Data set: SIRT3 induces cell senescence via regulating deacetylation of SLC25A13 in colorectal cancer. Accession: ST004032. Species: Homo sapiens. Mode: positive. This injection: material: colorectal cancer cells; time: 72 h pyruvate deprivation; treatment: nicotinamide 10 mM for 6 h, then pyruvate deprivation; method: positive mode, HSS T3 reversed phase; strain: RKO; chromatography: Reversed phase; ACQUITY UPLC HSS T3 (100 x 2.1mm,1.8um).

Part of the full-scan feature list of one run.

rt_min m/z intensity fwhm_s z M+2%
12.20 716.5548 6.3e6 13 1 -
12.20 744.5855 6.2e6 13 1 -
12.20 836.5391 6.2e6 13 1 16
12.20 703.5708 6.1e6 13 1 17
12.22 437.3713 1.2e7 4 1 6
12.23 462.2954 6.8e6 5 1 -
12.24 84.0810 1.0e7 14 - -
12.26 147.0910 9.9e7 3 1 1
12.26 504.3060 3.0e7 5 1 5
12.26 570.3524 1.3e7 8 1 6
12.26 148.0861 1.2e7 11 1 -
12.30 147.0910 1.0e8 38 1 1
12.35 350.1709 8.7e6 3 - -
12.36 508.3374 1.8e7 18 1 5
12.38 454.2906 1.4e8 7 1 4
12.41 480.3062 3.2e7 8 1 2
12.42 399.2484 1.5e7 4 1 -
12.42 421.2302 9.0e6 4 - -
12.42 620.4334 6.7e6 4 1 -
12.44 391.2821 1.2e7 8 1 4
12.44 148.0861 9.7e6 29 - -
12.44 576.4074 6.9e6 4 1 -
12.44 532.3818 6.3e6 4 1 -
12.44 537.3370 6.2e6 4 1 -
12.45 493.3110 6.1e6 4 1 -
12.49 344.2599 1.9e7 30 1 4
12.51 279.1576 1.0e8 4 1 2
12.51 149.0226 9.2e7 4 1 -
12.51 190.0489 1.1e7 4 1 -
12.51 205.0849 8.7e6 3 1 -
12.52 782.5627 4.6e7 5 1 -
12.52 754.5315 2.0e7 5 1 -
12.52 808.5781 1.8e7 5 1 -
12.52 780.5471 1.4e7 5 1 -
12.52 496.3373 1.0e7 12 1 5
12.52 756.5470 9.3e6 5 1 -
12.54 83.0606 8.1e6 7 - -
12.54 518.3192 8.0e6 4 1 -
12.54 740.5518 7.8e6 5 1 -
12.58 226.1579 7.9e7 4 1 -
